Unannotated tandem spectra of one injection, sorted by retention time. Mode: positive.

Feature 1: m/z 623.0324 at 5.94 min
269.937	4
287.950	6
289.940	7
290.928	4
331.950	9
349.054	5
351.955	8
353.952	6
373.960	6
393.967	18
395.962	5
413.978	15
415.965	13
455.992	14
457.979	6
475.991	15
477.991	33
479.001	5
540.004	100
541.006	11
558.013	25
623.032	75

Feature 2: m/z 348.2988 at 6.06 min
105.008	6
105.065	6
112.073	9
112.110	100
113.111	11
117.069	10
119.085	5
123.119	6
140.084	6
141.123	5
155.078	8
157.093	10
167.997	8
168.991	5
184.040	7
184.076	15
202.103	6
229.087	5
237.185	6
251.247	5
296.680	5
300.117	5

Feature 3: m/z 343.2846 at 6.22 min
105.033	53
106.034	7
123.114	5
125.000	7
139.105	4
163.075	29
164.083	5
167.996	6
184.072	100
186.083	5
226.053	4
229.111	4
250.251	12
256.267	9
262.256	6
264.268	40
265.163	9
265.274	15
324.264	4
325.224	5
327.061	6
341.204	7

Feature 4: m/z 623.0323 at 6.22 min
269.936	7
287.953	7
291.940	6
329.960	7
331.952	17
333.954	6
351.960	10
352.936	5
353.962	6
373.957	7
393.969	18
395.961	5
413.976	14
415.973	12
455.990	18
457.979	7
475.995	19
477.986	33
540.003	100
541.003	12
558.020	39
623.035	87

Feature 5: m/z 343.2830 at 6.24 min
105.035	14
105.068	4
117.071	3
119.086	7
121.995	3
129.071	4
153.071	4
163.053	4
163.079	11
184.025	4
184.072	100
185.077	7
186.079	3
229.101	4
250.254	12
256.256	4
262.260	3
264.265	41
265.155	9
265.267	11
327.074	5
341.185	4

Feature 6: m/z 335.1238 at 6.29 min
103.069	6
137.123	5
149.023	7
157.104	9
166.988	10
167.994	9
168.996	5
184.062	7
193.110	6
227.059	9
228.065	5
229.103	7
231.032	5
236.055	6
240.184	5
251.254	7
304.156	5
305.173	26
320.112	5
320.201	100
333.313	6
335.121	88

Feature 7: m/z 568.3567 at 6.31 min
100.110	14
115.053	11
117.069	100
118.072	8
119.084	23
131.085	4
219.114	4
225.128	9
231.116	25
233.129	7
235.109	6
237.126	20
238.124	4
239.141	21
240.142	4
263.136	7
341.183	8
353.186	12
355.206	4
469.253	11
471.268	14
472.266	6

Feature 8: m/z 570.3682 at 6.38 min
100.109	21
117.068	100
118.076	12
119.084	46
131.088	11
133.103	17
135.080	12
225.126	38
231.117	27
232.116	12
233.128	19
237.124	38
239.140	35
263.139	19
301.142	13
341.194	12
343.201	12
353.191	17
354.181	11
469.245	13
471.260	18
473.285	16

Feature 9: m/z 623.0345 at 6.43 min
125.986	6
204.970	6
289.942	6
290.927	8
331.949	11
333.950	6
349.967	7
351.960	7
353.958	5
393.970	28
413.973	15
414.961	7
415.973	16
455.989	18
457.988	7
475.995	30
477.984	44
478.990	6
540.004	99
541.008	13
558.012	43
623.033	100

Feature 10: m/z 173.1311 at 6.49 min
103.051	2
115.046	8
116.059	12
117.067	2
128.061	8
129.068	19
130.076	3
131.018	2
131.083	100
132.088	15
133.093	2
142.077	1
143.081	6
144.090	2
155.058	2
155.077	1
157.098	2
158.104	3
173.134	10

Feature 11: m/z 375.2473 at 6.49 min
103.052	8
117.071	7
119.084	14
157.102	11
166.984	8
167.994	6
168.097	5
171.077	3
183.075	3
183.121	7
193.093	4
197.093	7
203.102	4
213.090	4
229.104	3
244.115	5
245.097	3
249.108	10
259.992	4
260.016	9
373.361	4
375.245	100

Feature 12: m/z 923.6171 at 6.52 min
323.197	35
324.198	8
341.206	100
342.211	21
343.215	3
364.224	3

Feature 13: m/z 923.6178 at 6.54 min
323.195	30
324.200	7
331.165	1
341.206	100
342.211	19
343.212	3
364.223	3
365.228	1
643.368	1

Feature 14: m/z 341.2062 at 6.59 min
105.069	16
117.069	20
125.002	13
131.083	33
133.100	56
143.082	12
145.103	10
159.114	100
160.122	15
167.992	26
173.131	90
174.134	9
181.098	11
184.072	54
185.078	9
185.132	28
213.166	8
223.144	17
255.209	20
264.269	32
301.215	22
339.153	9

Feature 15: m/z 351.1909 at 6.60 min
95.085	3
96.080	3
98.981	3
124.997	10
131.081	2
132.079	2
167.999	6
184.073	100
185.077	10
215.087	2
217.090	3
221.087	3
233.092	2
233.142	2
244.105	3
256.242	2
264.267	59
265.274	18
266.272	3
309.171	4
349.199	3
351.188	4

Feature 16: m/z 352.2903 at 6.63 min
105.066	2
117.071	2
125.000	3
133.077	1
167.995	2
184.024	3
184.073	100
185.078	5
186.061	2
187.079	2
243.102	2
256.256	2
264.194	2
264.267	61
265.272	13
266.275	2
311.187	1
313.215	1
334.137	2
336.329	2
350.154	2
350.296	3

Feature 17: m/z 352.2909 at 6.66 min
119.080	2
124.998	7
161.137	1
184.009	1
184.073	100
185.078	7
186.076	1
209.134	1
225.093	2
229.095	1
231.118	1
256.261	3
262.102	1
262.258	2
264.225	4
264.267	62
265.240	4
265.274	11
332.295	3
336.330	1
350.239	1
350.313	2

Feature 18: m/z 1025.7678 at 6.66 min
146.981	4
184.064	2
520.506	2
542.338	2
542.492	23
543.498	12
544.499	3
546.497	1
666.482	59
667.291	1
667.368	3
667.487	24
668.401	1
668.494	6
669.397	1
725.303	3
725.358	2
725.558	100
726.388	2
726.564	36
727.565	10
728.574	2

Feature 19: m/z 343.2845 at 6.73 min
117.070	12
119.083	4
125.001	16
133.101	7
159.116	5
167.989	4
173.130	6
179.992	7
184.074	100
185.080	5
187.109	8
195.117	8
209.092	5
223.112	9
229.099	6
250.254	6
264.265	40
265.156	75
265.271	8
266.161	11
341.196	5
341.256	12

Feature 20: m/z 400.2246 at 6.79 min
105.070	3
119.088	3
129.066	3
167.991	7
192.089	3
218.101	4
233.098	3
235.110	27
236.114	8
237.122	4
250.088	3
250.119	15
251.125	4
291.145	3
291.172	3
306.182	23
307.185	8
383.216	7
384.219	17
385.207	5
398.374	5
400.228	100

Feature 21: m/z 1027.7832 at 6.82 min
146.979	3
347.189	2
520.511	2
521.506	1
542.388	2
542.489	29
543.361	1
543.495	11
544.495	2
666.253	1
666.483	68
667.363	2
667.486	28
668.491	8
725.329	2
725.557	100
726.331	1
726.560	44
727.564	9
728.571	3

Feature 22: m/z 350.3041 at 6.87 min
98.981	3
105.068	8
107.088	3
109.100	5
117.069	7
118.072	3
121.101	5
123.114	3
124.998	12
135.116	3
137.097	3
143.086	3
167.991	14
184.072	100
185.076	6
231.115	4
232.123	7
256.254	3
264.266	62
265.271	11
348.266	3
350.301	9

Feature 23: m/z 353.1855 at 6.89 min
95.083	5
96.081	2
105.071	3
107.088	2
109.096	4
111.078	3
115.051	2
124.999	19
133.065	3
133.101	3
135.117	3
147.120	2
149.133	2
184.072	100
185.076	8
256.264	3
263.237	2
264.267	64
265.272	13
303.189	2
336.327	2
353.187	2

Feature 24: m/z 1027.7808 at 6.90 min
146.982	3
347.201	1
520.507	2
542.367	2
542.488	32
543.492	10
544.493	2
666.303	1
666.482	66
667.485	26
668.483	5
669.499	1
723.544	1
725.554	100
726.561	48
727.452	1
727.564	12
728.560	2

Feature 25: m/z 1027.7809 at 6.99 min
146.981	4
347.192	2
520.504	2
521.516	1
542.383	2
542.489	25
543.493	8
544.469	1
544.501	3
558.156	1
666.484	67
667.488	29
668.491	4
725.283	1
725.333	2
725.557	100
726.370	1
726.459	5
726.558	38
727.403	1
727.571	8

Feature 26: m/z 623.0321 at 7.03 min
125.991	6
184.070	8
269.943	8
287.949	7
291.935	9
307.199	9
323.219	17
325.212	15
329.949	7
331.953	12
351.958	10
352.939	7
393.975	20
413.977	24
415.970	19
455.988	28
476.001	22
477.990	37
540.003	98
541.006	13
558.019	30
623.033	100

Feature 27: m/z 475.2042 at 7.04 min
112.111	8
117.070	16
119.081	14
126.126	100
132.055	7
145.062	8
167.988	11
175.035	7
199.971	8
217.099	10
245.096	21
246.093	9
331.142	17
341.128	61
342.117	10
342.141	13
343.128	10
357.133	11
359.139	64
360.083	9
360.119	7
472.192	8

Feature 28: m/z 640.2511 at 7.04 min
163.032	36
184.071	10
245.110	8
265.158	8
307.195	18
308.191	11
308.216	8
335.210	8
335.253	21
339.198	8
343.213	10
353.177	8
356.195	22
357.200	10
357.297	6
391.194	21
392.186	11
473.180	7
473.263	100
474.220	8
474.276	35
475.245	8

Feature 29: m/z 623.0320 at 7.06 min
269.937	5
287.947	6
289.943	6
291.938	6
307.204	8
331.956	12
333.945	7
351.960	11
373.966	5
391.974	7
393.975	17
395.961	5
413.978	12
415.971	17
455.984	19
475.989	24
477.990	32
478.977	6
540.005	99
541.009	13
558.021	32
623.035	100

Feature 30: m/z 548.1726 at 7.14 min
115.051	5
117.072	5
136.020	5
167.992	26
216.090	7
217.100	5
219.117	5
228.094	6
229.101	100
230.105	33
231.116	13
245.077	6
245.096	9
249.062	5
298.032	7
343.148	6
345.167	9
362.095	7
363.107	7
396.085	6
398.086	5
545.399	10

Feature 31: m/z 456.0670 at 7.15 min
136.018	8
148.021	24
154.067	17
167.992	5
179.992	44
180.998	17
182.010	16
191.994	19
207.004	100
208.007	12
209.001	8
228.086	8
255.094	23
256.098	9
257.108	7
272.056	25
273.060	6
289.081	97
290.086	26
291.079	10
291.270	9
373.359	10

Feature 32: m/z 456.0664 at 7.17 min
117.069	17
136.021	11
148.020	12
154.069	11
167.988	7
179.990	31
181.003	8
182.008	13
191.988	21
207.003	100
208.001	10
208.996	9
229.081	7
255.094	25
256.100	10
272.057	19
289.082	93
290.085	24
291.079	13
291.277	22
373.350	11
454.448	7

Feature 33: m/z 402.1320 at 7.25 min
105.068	15
115.055	4
117.069	9
119.083	100
120.090	11
149.137	4
157.098	8
167.994	46
169.991	8
193.100	4
194.088	4
218.102	4
233.128	5
235.122	4
236.133	4
237.063	5
237.156	5
250.073	6
251.067	4
284.054	56
285.055	16
286.048	9

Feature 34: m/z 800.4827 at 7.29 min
100.109	11
115.034	3
115.053	7
117.068	100
118.071	17
119.085	15
159.117	3
184.072	99
185.073	5
219.115	3
231.115	6
233.133	5
235.111	5
237.123	9
238.110	3
238.133	3
341.185	3
349.200	3
353.187	3
442.126	14
443.129	4
800.480	12

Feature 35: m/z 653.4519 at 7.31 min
95.082	4
115.053	4
117.061	3
167.987	4
179.994	5
245.102	3
265.157	5
343.161	5
343.201	4
347.199	6
349.208	100
350.212	21
353.206	3
365.184	7
367.218	25
368.225	12
372.132	4
390.242	3
405.212	7
486.214	3
487.231	5
487.286	8

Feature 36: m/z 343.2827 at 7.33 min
107.082	7
117.069	7
131.082	8
132.085	7
149.130	9
167.991	13
168.994	10
175.141	14
184.074	81
185.074	10
187.115	10
250.246	7
259.035	33
259.245	38
260.035	15
261.035	7
264.269	49
265.156	100
265.272	19
266.162	28
305.217	9
341.123	9

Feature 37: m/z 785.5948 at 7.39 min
184.072	3
402.331	4
403.329	1
404.290	31
405.295	11
406.304	11
407.302	2
422.301	100
423.304	28
424.308	4
445.317	4
542.497	1
725.555	1

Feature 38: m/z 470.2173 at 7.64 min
107.085	4
109.104	4
117.066	9
119.083	4
133.102	4
147.118	10
149.133	7
167.992	100
168.996	8
169.990	10
173.131	3
193.124	5
201.163	5
247.170	4
255.207	6
257.221	14
258.222	4
261.185	3
265.157	15
303.214	4
343.210	6
344.204	4

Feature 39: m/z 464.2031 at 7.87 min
117.069	3
119.084	100
120.088	10
131.088	2
152.015	18
167.993	26
169.099	2
169.991	2
179.087	2
209.134	6
213.162	3
235.147	2
268.075	6
279.209	2
308.098	2
346.123	16
347.122	5
386.156	15
387.158	4
444.186	3
445.174	2
464.202	77

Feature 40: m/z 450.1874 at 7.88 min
119.086	2
131.083	2
145.099	2
147.115	7
157.100	3
167.993	100
168.996	11
169.987	9
173.129	2
185.131	2
197.131	3
199.147	9
232.023	4
234.126	9
263.176	2
265.190	2
298.066	2
430.165	16
431.165	7
432.176	10
433.182	3
450.189	5

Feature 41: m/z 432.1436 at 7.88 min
105.071	11
119.082	32
120.080	9
143.083	11
166.072	18
167.992	87
179.086	10
181.100	100
182.102	15
183.117	12
194.007	12
197.100	11
199.108	29
205.104	10
219.103	15
222.004	16
235.113	9
265.155	31
265.192	11
378.093	10
430.171	15
432.143	23

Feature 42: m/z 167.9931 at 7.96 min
98.013	4
106.987	4
108.003	5
109.010	26
110.015	15
123.003	4
124.020	18
133.995	4
134.969	6
135.012	96
136.018	41
141.981	4
167.994	100

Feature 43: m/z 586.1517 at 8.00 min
103.053	9
109.102	17
119.084	100
120.086	11
133.101	8
138.003	47
139.999	10
161.135	9
166.987	19
167.993	18
182.009	12
225.998	14
245.227	8
263.228	10
295.206	28
298.315	10
313.223	15
316.988	10
329.169	9
345.131	8
468.077	13
586.153	85

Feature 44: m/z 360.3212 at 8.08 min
97.069	3
102.044	2
109.098	3
149.135	5
165.172	3
167.998	4
168.137	2
184.048	3
196.114	3
221.225	2
224.196	3
245.223	8
298.302	3
344.287	3
358.322	3
358.368	9
360.321	100

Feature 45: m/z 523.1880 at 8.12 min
105.068	18
131.086	24
133.101	43
134.101	8
147.114	6
157.096	9
167.993	47
171.111	11
173.132	6
184.073	7
185.134	91
186.133	12
211.096	10
249.167	6
251.178	64
252.171	8
258.042	6
356.119	6
356.200	100
357.203	12
358.180	8
358.209	19

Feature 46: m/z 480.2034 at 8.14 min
95.084	16
105.069	41
107.081	11
109.100	16
121.097	14
135.115	12
149.095	13
151.054	12
157.105	11
159.117	11
165.978	14
167.993	25
199.965	62
209.136	12
261.221	11
279.234	13
284.143	10
295.207	100
296.212	16
313.218	42
314.219	12
362.191	10

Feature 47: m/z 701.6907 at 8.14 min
184.072	14
256.262	17
257.266	3
282.278	3
336.323	3
338.339	98
339.342	23
340.344	2
364.354	100
365.358	27
366.361	3

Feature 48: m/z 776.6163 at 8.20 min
171.004	1
184.071	1
189.016	2
301.140	10
302.145	2
386.338	12
387.341	4
413.264	100
414.268	28
415.273	4
416.149	1
454.297	1

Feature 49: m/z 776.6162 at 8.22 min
171.005	1
189.016	2
301.140	11
302.145	2
364.355	2
386.337	11
387.341	3
410.337	2
413.264	100
414.268	26
415.270	4
416.146	2

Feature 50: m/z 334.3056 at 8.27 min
95.086	3
120.084	3
136.024	3
137.005	3
137.103	3
142.129	3
167.147	3
167.993	100
168.994	13
169.986	10
184.077	3
211.123	4
254.248	4
256.228	3
256.263	34
334.302	50

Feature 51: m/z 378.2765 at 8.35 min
119.084	4
178.122	1
218.153	1
280.170	4
281.173	2
296.199	57
297.203	12
298.205	1
362.248	1
378.276	100

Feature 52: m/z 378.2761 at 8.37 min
119.084	5
167.991	1
178.119	1
280.167	5
281.172	2
296.200	67
297.203	14
298.208	1
362.246	1
378.276	100

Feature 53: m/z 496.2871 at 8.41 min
117.067	8
126.133	6
158.956	10
159.985	15
167.994	16
173.133	7
197.134	5
199.963	5
226.951	8
231.053	7
248.229	5
295.212	13
312.269	5
313.221	10
391.261	6
450.453	5
493.269	8
493.388	5
494.338	6
494.511	5
494.567	16
496.287	100

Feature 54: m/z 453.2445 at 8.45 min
105.070	7
107.085	5
131.082	7
145.097	9
147.089	9
147.113	6
155.083	5
158.105	7
167.993	63
168.984	5
169.992	9
175.011	15
185.133	21
186.139	5
189.126	6
214.157	5
267.212	6
269.194	5
286.173	6
287.238	7
451.196	8
453.244	100

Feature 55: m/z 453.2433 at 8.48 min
105.069	11
119.086	12
133.103	10
157.098	12
159.114	13
167.947	9
167.991	100
168.991	15
169.988	23
175.013	45
185.130	20
197.133	11
199.965	9
249.167	11
269.190	10
271.200	11
284.212	13
285.148	10
285.221	16
287.239	13
450.210	11
453.246	41

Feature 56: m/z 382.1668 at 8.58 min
165.977	24
166.984	24
167.979	3
168.977	1
199.964	100
200.967	8
201.960	11
202.962	1

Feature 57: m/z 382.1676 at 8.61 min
165.977	26
166.985	23
167.979	2
168.982	2
199.965	100
200.967	9
201.961	10

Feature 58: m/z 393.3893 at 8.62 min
97.090	9
107.083	12
109.097	15
111.080	8
114.090	18
121.096	12
125.093	14
128.109	12
139.110	15
142.120	10
149.132	12
153.127	12
163.144	7
167.993	100
169.991	7
191.179	7
226.221	8
275.270	16
293.286	8
310.311	35
311.319	14
393.387	59

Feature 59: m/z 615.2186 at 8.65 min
97.099	2
105.070	2
109.100	2
117.069	2
119.084	2
123.119	1
135.015	1
161.130	2
166.984	1
167.992	100
168.994	7
169.989	9
225.199	1
263.243	2
273.142	1
280.263	2
447.237	1
448.233	33
449.111	1
449.239	12
450.236	5
613.467	1

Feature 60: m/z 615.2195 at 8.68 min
105.065	2
109.101	2
117.065	2
119.086	2
133.098	3
149.133	3
167.993	100
168.992	18
169.986	10
175.154	2
181.103	2
225.198	2
245.225	2
280.264	11
307.211	2
310.310	2
361.263	2
447.254	3
448.227	32
449.236	12
450.248	2
594.476	2

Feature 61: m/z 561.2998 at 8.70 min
100.112	38
121.099	10
147.120	11
167.994	24
173.131	10
177.163	28
182.154	14
196.170	13
199.964	21
210.186	13
219.209	13
238.214	13
243.215	15
244.213	14
261.218	59
262.227	10
278.249	12
280.257	14
295.204	26
360.324	100
361.324	33
362.336	35

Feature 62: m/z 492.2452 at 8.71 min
100.110	10
123.115	5
126.094	4
129.053	6
133.098	4
141.112	9
147.110	8
154.120	10
161.131	6
167.995	24
168.137	7
196.158	5
208.173	8
263.246	4
280.262	7
362.339	100
363.341	29
364.349	27
365.365	6
396.332	4
450.345	4
492.247	4

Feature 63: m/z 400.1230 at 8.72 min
166.985	100
167.989	12
168.980	7
169.989	1
197.951	1
201.963	1
231.936	30
232.938	2
233.931	4

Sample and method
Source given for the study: animalia
Mass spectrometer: maXis
Preparation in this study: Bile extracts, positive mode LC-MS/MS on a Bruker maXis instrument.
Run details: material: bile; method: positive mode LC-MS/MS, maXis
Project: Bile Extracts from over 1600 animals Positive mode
